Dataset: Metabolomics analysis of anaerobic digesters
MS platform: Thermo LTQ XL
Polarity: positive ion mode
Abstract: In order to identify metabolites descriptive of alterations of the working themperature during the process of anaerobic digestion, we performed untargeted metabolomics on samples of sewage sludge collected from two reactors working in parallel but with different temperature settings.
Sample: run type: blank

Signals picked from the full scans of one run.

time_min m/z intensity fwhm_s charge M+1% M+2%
2.79 64.015 4.2e5 5 - - -
2.82 60.044 3.9e5 6 - - -
2.84 59.060 4.1e5 14 1 2 -
2.85 64.015 4.3e5 8 - - -
2.85 60.044 4.1e5 4 - - -
2.90 79.989 7.6e5 4 - - -
2.92 64.015 4.2e5 4 - - -
2.93 79.989 9.1e5 10 - - -
3.10 79.989 7.1e5 4 - - -
3.13 79.989 9.5e5 4 - - -
3.13 64.015 5.0e5 8 - - -
3.13 60.044 4.1e5 6 - - -
3.26 59.060 4.0e5 4 - - -
3.29 64.015 5.3e5 13 - - -
3.31 79.989 8.7e5 11 - - -
3.42 79.989 9.3e5 10 - - -
3.43 64.015 4.0e5 8 - - -
3.46 60.044 4.0e5 3 - - -
3.53 79.989 7.8e5 4 1 1 -
3.53 64.015 4.1e5 6 - - -
3.54 60.044 4.2e5 17 - - -
3.64 79.989 8.7e5 8 - - -
3.64 64.015 4.2e5 4 - - -
3.68 79.989 8.7e5 4 - - -
3.70 60.044 4.0e5 8 - - -
3.73 79.989 6.7e5 4 - - -
3.76 60.044 4.0e5 3 - - -
3.78 64.015 5.1e5 13 - - -
3.82 79.989 7.6e5 5 - - -
3.86 60.044 4.1e5 4 - - -
3.89 79.989 8.0e5 14 - - -
3.97 60.044 3.9e5 5 - - -
3.98 64.015 4.9e5 8 1 1 -
4.00 60.044 4.3e5 5 - - -
4.01 79.989 8.8e5 6 - - -
4.01 64.015 4.4e5 10 - - -
4.09 79.989 7.9e5 7 - - -
4.12 79.989 9.3e5 4 - - -
4.12 60.044 4.6e5 5 - - -
4.20 64.015 5.2e5 9 - - -
4.28 79.989 8.0e5 6 1 2 -
4.33 79.989 9.7e5 7 1 1 -
4.33 64.015 5.1e5 5 - - -
4.33 59.060 4.1e5 18 - - -
4.40 64.015 4.9e5 12 - - -
4.42 59.060 3.9e5 5 1 1 -
4.45 60.044 4.5e5 9 - - -
4.47 79.989 8.1e5 8 - - -
4.56 79.989 9.3e5 4 1 1 -
4.65 64.015 4.6e5 9 - - -
4.67 79.989 9.7e5 8 - - -
4.67 60.044 4.2e5 15 - - -
4.67 59.060 4.1e5 12 1 2 -
4.75 79.989 7.7e5 5 - - -
4.76 59.060 4.1e5 7 - - -
4.78 79.989 9.9e5 7 - - -
4.81 79.989 7.6e5 4 - - -
4.83 64.015 4.7e5 8 - - -
4.86 79.989 8.0e5 5 - - -
4.92 79.989 9.6e5 3 - - -
4.92 64.015 5.4e5 5 1 1 -
5.00 79.989 1.1e6 7 - - -
5.00 64.015 5.6e5 5 - - -
5.00 59.060 4.9e5 7 - - -
5.09 64.015 5.3e5 6 - - -
5.11 79.989 1.1e6 5 1 1 -
5.11 60.044 4.1e5 4 - - -
5.14 64.015 4.8e5 4 - - -
5.14 59.060 4.1e5 6 - - -
5.15 60.044 4.2e5 14 - - -
5.18 59.060 5.1e5 5 - - -
5.20 79.989 1.2e6 7 - - -
5.23 79.989 1.2e6 6 - - -
5.25 79.989 1.0e6 6 - - -
5.25 64.015 6.2e5 10 - - -
5.34 59.060 5.5e5 9 - - -
5.35 79.989 1.1e6 7 1 1 -
5.35 60.044 3.9e5 16 1 2 -
5.37 59.060 5.4e5 6 - - -
5.37 64.015 5.3e5 5 - - -
5.43 79.989 1.2e6 5 1 1 -
5.43 59.060 6.2e5 6 - - -
5.43 64.015 6.1e5 6 - - -
5.46 79.989 1.2e6 6 1 1 -
5.46 64.015 5.7e5 5 1 1 -
5.46 59.060 5.7e5 6 - - -
5.52 59.060 6.9e5 7 - - -
5.52 164.110 5.7e5 6 - - -
5.57 286.114 2.5e6 301 1 7 -
5.57 79.989 1.4e6 9 1 1 -
5.57 164.110 6.3e5 3 - - -
5.57 64.015 6.2e5 9 1 2 -
5.58 59.060 6.7e5 4 - - -
5.61 64.015 5.4e5 3 1 2 -
5.63 59.060 7.8e5 4 1 2 -
5.66 59.060 7.2e5 4 1 2 -
5.68 79.989 1.1e6 4 - - -
5.68 64.015 6.4e5 4 - - -
5.69 59.060 7.9e5 4 - - -
5.71 79.989 1.2e6 6 - - -
5.75 59.060 8.4e5 5 - - -
5.78 59.060 8.9e5 4 - - -
5.80 324.069 5.0e5 62 - - -
5.83 59.060 8.5e5 3 - - -
5.83 64.015 4.4e5 5 - - -
5.86 59.060 9.1e5 5 - - -
5.89 59.060 8.5e5 4 - - -
5.89 79.989 8.4e5 10 - - -
5.94 59.060 8.9e5 4 - - -
5.95 164.110 9.9e5 10 - - -
5.95 59.060 8.5e5 5 - - -
5.98 59.060 8.2e5 4 - - -
6.03 59.060 9.1e5 6 - - -
6.07 59.060 9.4e5 5 - - -
6.13 164.110 1.3e6 9 - - -
6.15 79.989 6.2e5 21 - - -
6.23 59.060 1.0e6 15 - - -
6.23 101.071 4.5e5 6 - - -
6.26 164.110 1.4e6 9 - - -
6.32 59.060 9.4e5 4 - - -
6.37 59.060 1.0e6 4 - - -
6.37 101.071 5.6e5 13 - - -
6.40 59.060 9.2e5 5 - - -
6.43 59.060 1.0e6 5 - - -
6.47 101.071 6.9e5 4 - - -
6.51 59.060 1.1e6 4 1 2 -
6.54 59.060 1.1e6 6 1 1 -
6.57 101.071 8.4e5 10 - - -
6.67 59.060 1.1e6 13 - - -
6.69 164.110 2.2e6 6 - - -
6.77 59.060 9.7e5 4 - - -
6.78 101.071 1.1e6 4 - - -
6.80 59.060 1.1e6 4 - - -
6.83 59.060 1.1e6 6 - - -
6.84 101.071 1.2e6 6 - - -
6.86 59.060 1.1e6 5 1 1 -
6.89 59.060 1.2e6 4 1 1 -
6.93 101.071 1.3e6 4 - - -
6.95 59.060 1.2e6 4 - - -
6.96 79.989 4.0e5 18 - - -
7.00 164.110 2.9e6 8 - - -
7.01 101.071 1.6e6 12 - - -
7.04 60.044 4.0e5 10 - - -
7.06 59.060 1.4e6 11 - - -
7.09 101.071 1.5e6 5 - - -
7.13 101.071 1.4e6 5 - - -
7.15 59.060 1.4e6 3 - - -
7.15 123.091 4.4e5 7 - - -
7.19 59.060 1.3e6 5 - - -
7.22 59.060 1.2e6 5 - - -
7.25 164.110 3.2e6 5 - - -
7.25 59.060 1.3e6 6 - - -
7.30 101.071 1.7e6 12 1 2 -
7.33 101.071 1.7e6 5 1 2 -
7.33 59.060 1.3e6 6 1 2 -
7.36 101.071 1.6e6 4 - - -
7.38 59.060 1.3e6 5 1 2 -
7.39 101.071 1.4e6 4 - - -
7.44 59.060 1.5e6 6 - - -
7.47 164.110 3.4e6 5 - - -
7.53 59.060 1.5e6 5 - - -
7.54 123.091 6.8e5 9 - - -
7.56 101.071 1.1e6 6 - - -
7.63 101.071 1.5e6 8 - - -
7.63 59.060 1.4e6 5 - - -
7.65 123.091 6.8e5 6 1 3 -
7.70 59.060 1.6e6 10 - - -
7.73 59.060 1.5e6 5 - - -
7.73 123.091 9.6e5 4 - - -
7.76 59.060 1.7e6 6 - - -
7.77 123.091 9.8e5 6 - - -
7.79 164.110 3.9e6 5 - - -
7.80 101.071 1.7e6 10 - - -
7.80 60.044 4.1e5 11 - - -
7.83 59.060 1.5e6 5 1 2 -
7.85 164.110 4.3e6 18 - - -
7.85 79.989 4.6e5 18 - - -
7.88 101.071 1.7e6 5 1 2 -
7.88 59.060 1.6e6 5 1 2 -
7.91 123.091 1.8e6 9 - - -
7.94 59.060 1.3e6 4 - - -
7.97 59.060 1.6e6 6 - - -
7.98 123.091 2.4e6 10 1 4 -
7.98 101.071 1.6e6 7 - - -
8.04 79.989 4.2e5 6 - - -
8.06 123.091 2.6e6 10 1 4 -
8.06 101.071 1.4e6 4 - - -
8.09 164.110 4.2e6 5 1 6 -
8.09 101.071 1.4e6 7 - - -
8.10 59.060 1.8e6 3 - - -
8.15 101.071 1.3e6 4 - - -
8.17 164.110 4.3e6 9 - - -
8.17 59.060 1.8e6 10 - - -
8.20 123.091 1.7e6 4 - - -
8.21 59.060 1.6e6 4 - - -
8.23 59.060 1.9e6 9 - - -
8.23 79.989 5.1e5 21 - - -
8.24 101.071 9.7e5 5 1 2 -
8.26 59.060 1.8e6 4 - - -
8.27 164.110 4.2e6 5 - - -
8.27 101.071 1.0e6 13 1 2 -
8.29 59.060 2.1e6 5 - - -
8.29 60.044 4.0e5 8 1 2 -
8.32 164.110 3.8e6 8 - - -
8.39 59.060 1.9e6 5 - - -
8.44 164.110 3.2e6 5 1 0 -
8.44 59.060 1.7e6 4 - - -
8.47 123.091 2.1e6 6 - - -
8.47 59.060 1.9e6 4 - - -
8.50 59.060 2.1e6 3 - - -
8.50 123.091 2.1e6 3 - - -
8.50 101.071 4.6e5 6 - - -
8.54 59.060 2.2e6 3 - - -
8.54 123.091 1.8e6 16 - - -
8.59 59.060 2.6e6 3 - - -
8.62 59.060 2.8e6 3 - - -
8.63 59.060 3.0e6 4 - - -
8.63 79.989 5.3e5 5 - - -
8.65 59.060 2.9e6 3 - - -
8.68 79.989 5.4e5 5 - - -
8.68 200.023 4.2e5 24 - - -
8.74 59.060 3.0e6 7 - - -
8.80 123.091 9.8e5 5 - - -
8.83 59.060 2.6e6 5 - - -
8.83 79.989 5.1e5 4 - - -
8.86 59.060 2.9e6 6 - - -
8.86 79.989 6.6e5 4 - - -
8.89 164.110 2.3e6 4 - - -
8.96 59.060 2.6e6 5 - - -
8.96 164.110 2.4e6 6 - - -
9.00 59.060 3.0e6 5 - - -
9.03 123.091 5.7e5 6 - - -
9.06 59.060 3.1e6 5 - - -
9.09 79.989 8.0e5 18 - - -
9.11 59.060 3.2e6 3 - - -
9.16 59.060 2.8e6 5 - - -
9.18 59.060 3.3e6 8 - - -
9.18 79.989 8.1e5 3 - - -
9.21 59.060 2.9e6 4 - - -
9.25 79.989 8.0e5 5 - - -
9.27 59.060 3.4e6 4 1 1 -
9.32 59.060 3.3e6 11 - - -
9.32 79.989 9.7e5 4 - - -
9.35 59.060 3.5e6 4 - - -
9.40 164.110 2.6e6 7 1 0 -
9.41 79.989 1.0e6 4 - - -
9.47 59.060 2.4e6 4 - - -
9.50 59.060 2.5e6 11 - - -
9.55 136.940 4.0e5 12 - - -
9.58 164.110 3.4e6 4 - - -
9.65 79.989 1.2e6 9 - - -
9.65 200.023 1.1e6 61 - - -
9.67 64.015 4.5e5 17 - - -
9.67 60.044 4.0e5 8 1 1 -
9.70 59.060 1.6e6 3 - - -
9.73 59.060 1.8e6 4 - - -
9.73 79.989 1.1e6 7 - - -
9.74 60.044 4.2e5 13 - - -
9.76 59.060 1.8e6 4 - - -
9.80 164.110 4.0e6 5 1 0 -
9.82 59.060 1.7e6 6 - - -
9.82 64.015 4.0e5 11 - - -
9.83 118.086 4.6e5 5 - - -
9.86 79.989 1.1e6 5 - - -
9.89 59.060 1.6e6 6 - - -
9.91 79.989 1.0e6 6 - - -
9.92 164.110 4.5e6 9 - - -
9.92 64.015 4.5e5 16 1 2 -
9.94 118.086 6.0e5 9 1 2 -
9.97 79.989 8.5e5 4 - - -
10.00 200.023 9.5e5 25 - - -
10.00 60.044 3.9e5 21 - - -
10.01 59.060 1.5e6 5 - - -
10.01 79.989 1.1e6 11 - - -
10.03 79.989 9.3e5 3 - - -
10.09 118.086 5.5e5 16 - - -
10.12 59.060 1.5e6 8 - - -
10.16 79.989 1.0e6 5 - - -
10.28 164.110 5.1e6 20 - - -
10.28 59.060 1.6e6 10 - - -
10.28 79.989 9.8e5 9 1 2 -
10.31 59.060 1.4e6 4 - - -
10.33 60.044 4.0e5 8 - - -
10.36 59.060 1.4e6 4 - - -
10.39 59.060 1.4e6 6 - - -
10.40 60.044 4.1e5 10 - - -
10.42 59.060 1.5e6 6 - - -
10.42 79.989 9.9e5 7 - - -
10.45 64.015 4.9e5 5 - - -
10.54 59.060 1.1e6 4 - - -
10.57 79.989 9.2e5 5 - - -
10.57 64.015 7.0e5 6 - - -
10.58 59.060 1.3e6 4 - - -
10.61 79.989 1.0e6 5 - - -
10.73 308.095 8.7e5 47 1 7 -
10.73 60.044 4.3e5 8 - - -
10.74 59.060 1.4e6 4 - - -
10.79 64.015 9.1e5 13 - - -
10.85 59.060 1.5e6 15 - - -
10.86 79.989 9.5e5 17 - - -
10.88 64.015 8.9e5 15 - - -
10.94 344.166 1.1e6 8 1 5 3
10.95 164.110 7.2e6 7 1 4 -
11.00 60.044 4.6e5 14 1 2 -
11.10 64.015 6.2e5 15 - - -
11.13 164.110 5.9e6 9 - - -
11.15 286.114 7.1e6 232 - - -
11.15 59.060 1.5e6 4 - - -
11.22 79.989 1.1e6 15 - - -
11.22 60.044 5.1e5 11 1 2 -
11.25 59.060 1.3e6 8 - - -
11.28 79.989 1.1e6 5 1 1 -
11.31 164.110 4.6e6 6 - - -
11.31 59.060 1.4e6 4 - - -
11.34 59.060 1.5e6 17 - - -
11.37 64.015 4.9e5 10 - - -
11.38 164.110 4.6e6 26 - - -
11.40 200.023 5.3e5 4 - - -
11.41 164.110 4.4e6 3 - - -
11.44 79.989 1.3e6 4 - - -
11.44 287.117 5.8e5 187 - - -
11.44 136.940 3.9e5 11 - - -
11.47 64.015 4.0e5 11 - - -
11.56 59.060 1.5e6 6 - - -
11.56 79.989 1.3e6 4 1 1 -
11.56 136.940 4.7e5 5 - - -
11.61 60.044 5.6e5 8 - - -
11.65 79.989 1.4e6 5 - - -
11.65 59.060 1.4e6 9 - - -
11.68 59.060 1.3e6 4 - - -
11.75 79.989 1.5e6 4 - - -
11.77 59.060 1.6e6 13 - - -
11.77 60.044 5.9e5 12 1 2 -
11.80 79.989 1.3e6 4 - - -
11.83 324.069 3.0e6 132 1 6 4
11.83 79.989 1.5e6 14 - - -
11.87 136.940 5.6e5 18 - - -
11.96 60.044 5.3e5 3 - - -
12.01 59.060 1.4e6 4 - - -
12.01 60.044 5.6e5 12 - - -
12.05 164.110 4.8e6 8 - - -
12.05 79.989 1.5e6 10 - - -
12.07 59.060 1.5e6 4 - - -
12.11 136.940 4.8e5 7 - - -
12.20 79.989 1.3e6 6 1 1 -
12.20 200.023 5.9e5 37 - - -
12.23 164.110 4.8e6 4 - - -
12.23 59.060 1.7e6 12 - - -
12.27 59.060 1.6e6 5 - - -
12.30 79.989 1.5e6 4 - - -
12.30 60.044 5.8e5 6 - - -
12.33 79.989 1.2e6 4 - - -
12.38 59.060 1.5e6 6 - - -
12.39 136.940 5.0e5 26 - - -
12.47 59.060 1.4e6 9 - - -
12.47 79.989 1.3e6 3 - - -
12.50 59.060 1.5e6 11 - - -
12.50 79.989 1.3e6 4 - - -
12.59 79.989 1.4e6 5 - - -
12.59 60.044 6.1e5 4 - - -
12.60 59.060 1.6e6 3 - - -
12.62 79.989 1.4e6 7 - - -
12.63 164.110 5.8e6 25 - - -
12.65 59.060 1.7e6 11 - - -
12.67 79.989 1.3e6 5 - - -
12.69 164.110 5.0e6 5 - - -
12.69 59.060 1.4e6 4 - - -
12.75 79.989 1.3e6 8 1 1 -
12.78 60.044 5.9e5 10 - - -
12.79 59.060 1.5e6 4 - - -
12.85 79.989 1.2e6 8 - - -
12.87 60.044 6.0e5 5 - - -
12.90 60.044 6.2e5 3 - - -
12.91 59.060 1.7e6 9 - - -
12.91 123.091 4.1e5 12 - - -
12.96 59.060 1.7e6 3 - - -
12.97 79.989 1.4e6 7 - - -
12.99 164.110 6.3e6 20 - - -
12.99 59.060 1.9e6 3 - - -
12.99 60.044 7.1e5 8 - - -
13.00 79.989 1.3e6 4 - - -
13.03 79.989 1.2e6 8 - - -
13.05 59.060 1.6e6 4 1 2 -
13.06 59.060 1.7e6 8 1 2 -
13.06 79.989 1.3e6 3 - - -
13.06 123.091 4.8e5 6 - - -
13.09 59.060 1.6e6 4 1 2 -
13.14 164.110 6.3e6 7 - - -
13.14 59.060 1.7e6 7 - - -
13.17 79.989 1.2e6 4 - - -
13.17 60.044 6.4e5 4 1 1 -
13.21 59.060 1.7e6 5 - - -
13.21 123.091 4.7e5 9 - - -
13.26 59.060 1.7e6 4 - - -
13.26 79.989 1.2e6 4 - - -
13.27 60.044 7.2e5 11 - - -
13.28 59.060 1.9e6 5 - - -
13.37 59.060 1.9e6 5 - - -
13.37 123.091 6.1e5 7 - - -
13.42 164.110 7.4e6 7 - - -
